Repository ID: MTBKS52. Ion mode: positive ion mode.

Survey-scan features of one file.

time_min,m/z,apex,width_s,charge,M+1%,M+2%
16.32,470.466,2.1e1,4,-,-,-
16.32,385.278,1.8e1,4,-,-,-
16.32,505.436,1.3e1,5,-,-,-
16.33,593.578,5.7e1,7,-,-,-
16.33,635.623,4.8e1,6,-,-,-
16.33,570.587,4.7e1,4,-,-,-
16.33,631.605,4.5e1,4,-,-,-
16.33,672.624,4.1e1,7,-,-,-
16.33,704.700,3.8e1,8,-,-,-
16.33,182.964,2.0e1,6,-,-,-
16.33,495.466,1.5e1,5,-,-,-
16.34,522.497,6.2e1,19,-,-,-
16.34,510.498,5.6e1,10,-,-,-
16.34,520.484,4.8e1,13,-,-,-
16.34,146.980,4.4e1,7,-,-,-
16.34,556.573,4.3e1,8,-,-,-
16.34,583.592,4.1e1,5,-,-,-
16.34,539.526,3.8e1,6,-,-,-
16.34,643.586,2.5e1,3,-,-,-
16.34,668.587,2.2e1,5,-,-,-
16.34,531.383,1.7e1,7,-,-,-
16.34,115.085,1.6e1,3,-,-,-
16.34,485.476,1.3e1,5,-,-,-
16.35,565.550,5.3e1,5,-,-,-
16.35,560.518,5.0e1,10,-,-,-
16.35,674.645,4.8e1,7,-,-,-
16.35,672.643,4.2e1,9,-,-,-
16.35,542.548,3.2e1,5,-,-,-
16.35,675.638,3.0e1,5,-,-,-
16.35,492.451,2.5e1,5,-,-,-
16.35,141.957,1.5e1,6,-,-,-
16.35,456.451,1.2e1,7,-,-,-
16.35,464.425,1.2e1,5,-,-,-
16.35,112.513,1.1e1,6,-,-,-
16.35,567.567,5.4e1,5,-,-,-
16.35,619.590,5.4e1,13,-,-,-
16.35,603.560,5.0e1,15,-,-,-
16.35,525.507,4.2e1,11,-,-,-
16.35,647.613,3.8e1,7,-,-,-
16.35,689.664,2.9e1,6,-,-,-
16.36,638.640,6.1e1,7,-,-,-
16.36,184.986,3.2e1,6,-,-,-
16.36,103.955,2.2e1,7,-,-,-
16.37,630.584,6.7e1,4,-,-,-
16.37,647.631,3.7e1,7,-,-,-
16.37,656.606,3.4e1,4,-,-,-
16.37,700.677,3.2e1,5,-,-,-
16.37,484.476,2.7e1,3,-,-,-
16.37,129.990,2.2e1,8,-,-,-
16.37,685.444,2.1e1,3,-,-,-
16.37,544.472,2.1e1,8,-,-,-
16.38,591.565,5.7e1,3,-,-,-
16.38,520.475,4.4e1,8,-,-,-
16.38,704.686,3.3e1,7,-,-,-
16.38,691.693,3.2e1,3,-,-,-
16.38,625.640,2.7e1,5,-,-,-
16.38,397.288,2.3e1,6,-,-,-
16.38,341.267,2.1e1,8,-,-,-
16.38,746.742,1.7e1,3,-,-,-
16.40,607.595,6.0e1,7,-,-,-
16.40,637.636,4.5e1,14,-,-,-
16.40,686.648,4.5e1,9,-,-,-
16.40,546.490,4.1e1,7,-,-,-
16.40,698.641,3.4e1,6,-,-,-
16.40,482.467,3.2e1,18,-,-,-
16.40,559.491,2.8e1,4,-,-,-
16.40,383.287,2.7e1,4,-,-,-
16.40,612.634,2.7e1,6,-,-,-
16.40,657.612,2.3e1,5,-,-,-
16.40,626.553,2.2e1,4,-,-,-
16.40,571.498,1.7e1,6,-,-,-
16.40,111.516,1.1e1,4,-,-,-
16.40,534.503,5.6e1,3,-,-,-
16.40,678.687,4.6e1,5,-,-,-
16.40,362.926,4.4e1,11,-,-,-
16.40,146.983,4.3e1,4,-,-,-
16.40,659.627,3.5e1,11,-,-,-
16.40,407.328,1.8e1,7,-,-,-
16.41,672.634,4.7e1,8,-,-,-
16.41,575.522,3.7e1,6,-,-,-
16.41,523.503,3.4e1,3,-,-,-
16.41,601.538,3.1e1,6,-,-,-
16.41,665.665,3.1e1,5,-,-,-
16.41,558.506,2.8e1,4,-,-,-
16.41,557.582,1.9e1,4,-,-,-
16.41,401.290,1.0e1,3,-,-,-
16.42,441.337,3.9e1,8,-,-,-
16.42,645.605,3.8e1,10,-,-,-
16.42,651.645,3.5e1,2,-,-,-
16.42,338.342,2.7e1,6,-,-,-
16.42,107.966,1.2e1,5,-,-,-
16.43,658.627,4.7e1,3,-,-,-
16.43,565.542,4.5e1,8,-,-,-
16.43,714.676,3.4e1,7,-,-,-
16.43,677.659,3.2e1,4,-,-,-
16.43,401.936,1.7e1,4,-,-,-
16.44,624.625,6.1e1,3,-,-,-
16.44,635.614,5.3e1,5,-,-,-
16.44,413.280,3.3e1,5,-,-,-
16.44,566.882,2.7e1,4,-,-,-
16.44,486.487,2.5e1,7,-,-,-
16.44,712.659,2.2e1,9,-,-,-
16.45,595.587,6.1e1,11,-,-,-
16.45,664.670,5.9e1,13,-,-,-
16.45,628.562,4.3e1,3,-,-,-
16.45,700.652,2.8e1,3,-,-,-
16.45,718.718,2.6e1,4,1,73,-
16.46,588.549,6.4e1,6,-,-,-
16.46,652.658,5.6e1,16,-,-,-
16.46,660.631,5.4e1,6,-,-,-
16.46,605.574,5.3e1,21,-,-,-
16.46,146.980,3.7e1,6,-,-,-
16.46,702.664,3.4e1,4,-,-,-
16.46,744.718,1.7e1,5,-,-,-
16.46,139.985,1.6e1,3,-,-,-
16.46,612.526,3.2e1,5,-,-,-
16.46,518.452,2.5e1,4,-,-,-
16.46,500.505,2.1e1,4,-,-,-
16.47,630.593,6.6e1,6,-,-,-
16.47,563.523,4.8e1,5,-,-,-
16.47,607.587,4.5e1,4,-,-,-
16.47,670.620,3.9e1,10,-,-,-
16.47,399.299,2.8e1,3,-,-,-
16.47,143.066,2.6e1,9,-,-,-
16.47,731.746,1.6e1,7,-,-,-
16.47,327.246,1.3e1,4,-,-,-
16.48,614.562,4.3e1,5,-,-,-
16.48,704.706,3.7e1,4,-,-,-
16.48,494.468,3.2e1,9,-,-,-
16.48,679.676,2.7e1,6,-,-,-
16.48,703.671,2.3e1,8,-,-,-
16.48,681.678,2.2e1,6,-,-,-
16.48,102.091,1.6e1,4,-,-,-
16.48,136.023,1.5e1,10,-,-,-
16.48,105.956,1.4e1,5,-,-,-
16.49,574.523,6.1e1,11,-,-,-
16.49,600.541,4.8e1,13,-,-,-
16.49,496.481,4.1e1,11,-,-,-
16.49,770.847,2.9e1,6,-,-,-
16.49,558.490,2.8e1,3,-,-,-
16.49,514.527,2.6e1,10,-,-,-
16.49,687.643,2.1e1,3,-,-,-
16.49,326.872,1.7e1,5,-,-,-
16.49,170.094,1.3e1,6,-,-,-
16.50,577.548,4.8e1,6,-,-,-
16.50,525.514,3.4e1,4,-,-,-
16.50,659.608,2.9e1,5,-,-,-
16.50,750.544,2.2e1,3,-,-,-
16.50,544.483,2.1e1,4,-,-,-
16.50,103.952,1.7e1,4,-,-,-
16.50,715.663,1.1e1,4,-,-,-
16.50,571.604,1.1e1,5,-,-,-
16.51,593.580,5.8e1,4,-,-,-
16.51,498.897,3.6e1,6,-,-,-
16.51,572.517,3.0e1,4,-,-,-
16.51,774.748,1.0e1,6,-,-,-
16.51,579.558,6.2e1,8,-,-,-
16.51,628.573,5.6e1,4,-,-,-
16.51,674.654,5.4e1,7,-,-,-
16.51,512.515,4.2e1,5,-,-,-
16.51,649.644,3.6e1,6,-,-,-
16.51,103.958,2.7e1,8,-,-,-
16.51,484.474,2.5e1,18,-,-,-
16.51,730.711,2.4e1,4,-,-,-
16.51,393.304,1.6e1,3,-,-,-
16.52,658.613,5.4e1,14,-,-,-
16.52,1199.756,2.6e1,4,1,107,-
16.52,605.894,2.3e1,5,-,-,-
16.52,585.499,2.3e1,3,-,-,-
16.52,802.790,1.7e1,4,-,-,-
16.52,357.257,1.4e1,4,-,-,-
16.53,498.502,3.9e1,11,-,-,-
16.53,639.646,3.3e1,6,-,-,-
16.53,634.870,2.9e1,12,-,-,-
16.53,434.359,2.1e1,4,-,-,-
16.53,937.595,1.8e1,7,-,-,-
16.53,243.941,1.3e1,5,-,-,-
16.53,447.901,1.3e1,6,-,-,-
16.53,107.966,1.2e1,5,-,-,-
16.54,508.479,3.9e1,15,-,-,-
16.54,573.497,3.8e1,3,-,-,-
16.54,680.681,3.2e1,4,-,-,-
16.54,631.584,3.2e1,3,-,-,-
16.54,521.479,2.1e1,6,-,-,-
16.54,746.737,2.0e1,3,-,-,-
16.54,341.263,1.6e1,4,-,-,-
16.54,472.474,1.5e1,3,-,-,-
16.54,478.431,1.4e1,5,-,-,-
16.55,115.087,2.7e1,8,-,-,-
16.56,646.622,6.5e1,13,-,-,-
16.56,595.592,6.2e1,13,-,-,-
16.56,638.642,5.6e1,8,-,-,-
16.56,642.595,4.0e1,9,-,-,-
16.56,583.589,3.7e1,4,-,-,-
16.56,566.879,3.3e1,7,-,-,-
16.56,480.452,2.2e1,6,-,-,-
16.56,1216.736,1.6e1,2,-,-,-
16.56,673.877,1.5e1,4,-,-,-
16.56,782.738,1.3e1,6,-,-,-
16.56,102.127,1.0e1,7,-,-,-
16.57,565.546,5.4e1,13,-,-,-
16.57,534.502,5.0e1,12,-,-,-
16.57,549.508,3.6e1,6,-,-,-
16.57,555.560,3.3e1,5,-,-,-
16.57,283.229,1.1e1,4,-,-,-
16.57,686.646,4.3e1,7,-,-,-
16.57,530.836,1.7e1,4,-,-,-
16.58,522.502,5.7e1,6,-,-,-
16.58,512.506,4.6e1,10,-,-,-
16.58,623.630,4.1e1,3,-,-,-
16.58,661.641,3.7e1,3,-,-,-
16.58,532.476,3.5e1,6,-,-,-
16.58,494.456,3.4e1,4,-,-,-
16.58,670.621,3.1e1,5,-,-,-
16.58,482.455,2.6e1,7,-,-,-
16.58,530.468,1.8e1,4,-,-,-
16.58,357.266,1.5e1,4,-,-,-
16.58,713.672,1.5e1,5,-,-,-
16.58,526.413,1.2e1,3,-,-,-
16.59,524.509,6.7e1,8,-,-,-
16.59,588.547,5.7e1,4,-,-,-
16.59,676.656,5.3e1,10,-,-,-
16.59,658.625,5.0e1,4,-,-,-
16.59,644.598,5.0e1,6,-,-,-
16.59,591.548,4.6e1,2,-,-,-
16.59,556.568,4.3e1,8,-,-,-
16.59,146.982,3.7e1,16,-,-,-
16.59,539.528,3.6e1,3,-,-,-
16.59,103.956,2.0e1,6,-,-,-
16.60,628.579,4.5e1,4,-,-,-
16.60,671.613,2.1e1,4,-,-,-
16.60,683.629,1.9e1,4,-,-,-
16.61,624.640,5.5e1,3,-,-,-
16.61,609.598,5.4e1,8,-,-,-
16.61,619.588,4.8e1,5,-,-,-
16.61,362.919,4.4e1,8,-,-,-
16.61,563.529,4.1e1,3,-,-,-
16.61,496.484,3.7e1,16,-,-,-
16.61,704.699,3.5e1,4,-,-,-
16.61,684.638,3.1e1,6,-,-,-
16.61,643.588,3.0e1,5,-,-,-
16.61,629.559,2.9e1,4,-,-,-
16.61,702.672,2.6e1,3,-,-,-
16.61,143.955,1.3e1,5,-,-,-
16.62,567.559,4.5e1,3,-,-,-
16.62,551.534,4.5e1,5,-,-,-
16.62,575.531,3.9e1,15,-,-,-
16.62,559.494,2.6e1,3,-,-,-
16.62,577.538,5.5e1,4,-,-,-
16.62,672.646,3.5e1,6,-,-,-
16.62,587.516,3.5e1,10,-,-,-
16.63,614.553,5.1e1,11,-,-,-
16.63,486.494,1.5e1,6,-,-,-
16.64,630.591,6.7e1,12,-,-,-
16.64,536.515,6.1e1,4,-,-,-
16.64,579.553,5.3e1,9,-,-,-
16.64,591.558,4.7e1,15,-,-,-
16.64,353.300,3.3e1,7,-,-,-
16.64,659.622,2.8e1,9,-,-,-
16.64,681.673,2.1e1,6,-,-,-
16.64,937.570,1.4e1,4,-,-,-
16.64,495.467,1.3e1,3,-,-,-
16.65,496.476,4.2e1,4,-,-,-
16.65,690.684,3.7e1,7,-,-,-
16.65,597.618,3.3e1,10,-,-,-
16.65,494.470,3.3e1,5,-,-,-
16.65,484.486,3.0e1,10,-,-,-
16.65,523.507,2.7e1,6,-,-,-
16.65,490.429,1.7e1,3,-,-,-
16.65,170.093,1.2e1,6,-,-,-
16.66,406.330,5.6e1,16,-,-,-
16.66,619.576,4.1e1,2,-,-,-
16.66,651.656,3.8e1,4,-,-,-
16.66,617.572,3.7e1,5,-,-,-
16.66,589.543,3.6e1,6,-,-,-
16.66,530.827,2.0e1,7,-,-,-
16.66,726.684,1.9e1,4,-,-,-
16.66,478.432,1.7e1,3,-,-,-
16.66,105.955,1.5e1,9,-,-,-
16.67,588.530,6.2e1,5,-,-,-
16.67,534.493,5.3e1,6,-,-,-
16.67,628.571,5.0e1,17,-,-,-
16.67,645.613,3.0e1,5,-,-,-
16.67,667.693,2.9e1,4,-,-,-
16.67,675.648,2.5e1,7,-,-,-
16.67,513.519,2.5e1,4,-,-,-
16.67,626.197,2.0e1,5,-,-,-
16.67,186.146,1.7e1,8,-,-,-
16.68,520.479,4.0e1,12,-,-,-
16.68,566.888,3.6e1,7,-,-,-
16.68,612.174,3.4e1,6,-,-,-
16.68,702.855,3.3e1,5,-,-,-
16.68,558.491,3.3e1,12,-,-,-
16.68,624.195,3.2e1,9,-,-,-
16.68,659.636,2.8e1,5,-,-,-
16.68,657.608,2.4e1,10,-,-,-
16.68,870.764,1.8e1,4,-,-,-
16.68,102.125,1.5e1,8,-,-,-
16.68,652.650,6.0e1,6,1,47,-
16.68,537.522,3.0e1,4,-,-,-
16.69,149.019,6.6e1,4,-,-,-
16.69,783.563,4.7e1,3,-,-,-
16.69,621.607,3.9e1,6,-,-,-
16.69,702.694,3.3e1,5,-,-,-
16.69,341.259,2.2e1,7,-,-,-
16.69,542.451,1.3e1,6,-,-,-
16.69,756.726,1.2e1,6,-,-,-
16.70,574.518,5.3e1,3,-,-,-
16.70,546.497,4.6e1,9,-,-,-
16.70,498.901,4.1e1,5,-,-,-
16.70,634.866,2.9e1,6,-,-,-
16.70,517.445,1.6e1,6,-,-,-
16.70,478.440,1.4e1,3,-,-,-
16.70,906.822,1.4e1,5,-,-,-
16.70,616.131,1.1e1,3,-,-,-
16.71,563.514,3.7e1,3,-,-,-
16.71,482.463,3.3e1,5,-,-,-
16.71,506.470,3.0e1,3,-,-,-
16.71,698.655,2.8e1,5,-,-,-
16.71,663.457,2.1e1,6,-,-,-
16.71,313.233,1.9e1,5,-,-,-
16.72,265.961,6.0e1,14,-,-,-
16.72,678.684,4.6e1,9,-,-,-
16.73,718.712,3.7e1,4,-,-,-
16.73,129.984,2.7e1,9,-,-,-
16.73,149.025,2.7e1,3,-,-,-
16.73,487.357,2.4e1,9,-,-,-
16.73,679.677,2.4e1,9,-,-,-
16.73,744.706,1.6e1,3,-,-,-
16.73,452.415,1.4e1,6,-,-,-
16.73,605.581,4.2e1,4,-,-,-
16.73,706.704,4.1e1,7,-,-,-
16.73,688.667,4.1e1,5,-,-,-
16.73,566.880,3.9e1,5,-,-,-
16.73,549.505,3.1e1,4,-,-,-
16.73,521.482,2.5e1,6,-,-,-
16.73,559.501,2.5e1,6,-,-,-
16.73,541.545,2.4e1,4,-,-,-
16.73,838.812,2.4e1,4,-,-,-
16.73,685.647,1.5e1,7,-,-,-
16.74,535.487,4.6e1,9,-,-,-
16.74,645.601,3.7e1,4,-,-,-
16.74,507.470,2.3e1,4,-,-,-
16.74,401.936,2.1e1,6,-,-,-
16.75,524.509,5.8e1,5,-,-,-
16.75,624.637,5.6e1,6,-,-,-
16.75,577.535,4.6e1,3,-,-,-
16.75,638.656,4.5e1,3,-,-,-
16.75,642.587,4.2e1,9,1,56,-
16.75,561.509,3.6e1,7,-,-,-
16.75,700.670,3.5e1,3,-,-,-
16.75,670.610,3.1e1,3,-,-,-
16.75,484.480,2.5e1,3,-,-,-
16.75,699.639,1.6e1,5,-,-,-
16.76,581.585,4.7e1,4,-,-,-
16.76,672.631,4.2e1,6,-,-,-
16.76,706.716,2.9e1,4,-,-,-
16.76,705.714,2.0e1,3,-,-,-
16.77,660.632,5.9e1,10,-,-,-
16.77,591.551,5.2e1,6,-,-,-
16.77,570.597,3.0e1,4,-,-,-
16.77,569.588,2.7e1,2,-,-,-
16.77,495.460,2.1e1,8,-,-,-
16.78,595.590,5.7e1,9,-,-,-
16.78,567.562,5.4e1,11,-,-,-
16.78,635.613,4.7e1,6,-,-,-
16.78,551.531,4.4e1,11,-,-,-
16.78,597.625,3.7e1,3,-,-,-
16.78,726.675,1.0e1,3,-,-,-
16.78,705.498,9.9e0,5,-,-,-
16.79,144.984,6.0e1,5,-,-,-
16.79,498.481,2.4e1,5,-,-,-
16.79,602.564,6.5e1,7,-,-,-
16.79,522.501,5.3e1,12,-,-,-
16.79,676.667,5.3e1,7,-,-,-
16.79,644.605,4.9e1,5,-,-,-
16.79,659.625,2.9e1,14,-,-,-
16.79,525.509,2.8e1,3,-,-,-
16.79,802.772,1.8e1,4,-,-,-
16.79,655.591,1.8e1,4,-,-,-
16.79,105.951,1.2e1,6,-,-,-
16.79,485.482,1.1e1,4,-,-,-
16.80,616.563,6.1e1,6,-,-,-
16.80,565.543,6.1e1,12,-,-,-
16.80,593.576,5.5e1,9,-,-,-
16.80,638.644,5.5e1,6,-,-,-
16.80,527.527,2.7e1,4,-,-,-
16.80,673.627,2.6e1,4,-,-,-
16.80,679.660,2.5e1,4,-,-,-
16.80,385.282,2.0e1,4,-,-,-
16.81,560.506,5.7e1,24,1,51,-
16.81,600.535,4.7e1,13,-,-,-
16.81,583.585,4.2e1,9,-,-,-
16.81,143.067,2.7e1,5,-,-,-
16.81,506.470,2.5e1,7,-,-,-
16.81,716.697,2.4e1,3,-,-,-
16.81,338.342,2.2e1,7,-,-,-
16.81,710.663,1.8e1,6,-,-,-
16.82,614.545,4.8e1,5,-,-,-
16.82,577.550,4.5e1,12,-,-,-
